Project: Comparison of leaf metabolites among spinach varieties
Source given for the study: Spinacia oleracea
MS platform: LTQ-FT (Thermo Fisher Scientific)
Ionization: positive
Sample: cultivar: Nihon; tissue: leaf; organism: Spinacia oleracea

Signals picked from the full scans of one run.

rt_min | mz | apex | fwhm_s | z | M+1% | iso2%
23.55 | 695.292 | 3.6e4 | 11 | 1 | 36 | -
23.59 | 423.615 | 3.4e4 | 6 | - | - | -
23.59 | 423.604 | 2.9e4 | 8 | - | - | -
23.59 | 423.622 | 1.2e4 | 13 | - | - | -
23.59 | 495.113 | 1.1e4 | 13 | - | - | -
23.59 | 443.093 | 9.8e3 | 45 | - | - | -
23.62 | 610.210 | 9.6e3 | 15 | - | - | -
23.65 | 375.155 | 3.2e4 | 9 | - | - | -
23.65 | 541.281 | 1.5e4 | 103 | - | - | -
23.69 | 770.265 | 3.6e4 | 11 | 1 | 37 | -
23.69 | 381.035 | 1.4e4 | 22 | - | - | -
23.69 | 394.343 | 9.9e3 | 13 | - | - | -
23.77 | 143.118 | 1.2e4 | 39 | - | - | -
23.81 | 979.446 | 3.3e4 | 14 | 1 | 52 | -
23.81 | 249.206 | 1.7e4 | 15 | - | - | -
23.84 | 378.557 | 1.9e4 | 16 | - | - | -
23.84 | 475.043 | 1.1e4 | 28 | - | - | -
23.91 | 339.071 | 4.0e4 | 16 | - | - | -
23.91 | 523.108 | 3.4e4 | 10 | - | - | -
23.91 | 1353.261 | 1.6e4 | 20 | - | - | -
23.91 | 688.620 | 1.5e4 | 18 | - | - | -
23.91 | 1375.232 | 1.2e4 | 14 | - | - | -
23.91 | 653.634 | 1.2e4 | 26 | - | - | -
23.91 | 198.185 | 1.1e4 | 23 | - | - | -
23.91 | 865.097 | 1.0e4 | 16 | 2 | 103 | -
23.97 | 1203.203 | 2.0e4 | 12 | 2 | 99 | -
23.97 | 857.150 | 1.4e4 | 16 | - | - | -
23.97 | 206.081 | 1.4e4 | 20 | - | - | -
23.97 | 1026.184 | 9.2e3 | 14 | - | - | -
24.00 | 236.184 | 2.7e4 | 14 | - | - | -
24.00 | 249.206 | 2.1e4 | 16 | - | - | -
24.00 | 378.031 | 2.1e4 | 22 | - | - | -
24.00 | 1037.164 | 1.8e4 | 22 | - | - | -
24.00 | 394.323 | 1.4e4 | 12 | - | - | -
24.00 | 1148.477 | 1.1e4 | 22 | 2 | 173 | -
24.00 | 380.023 | 5.0e3 | 33 | - | - | -
24.04 | 699.104 | 2.3e4 | 28 | - | - | -
24.04 | 464.050 | 1.7e4 | 16 | - | - | -
24.07 | 823.171 | 3.6e4 | 14 | - | - | -
24.07 | 356.097 | 3.2e4 | 30 | - | - | -
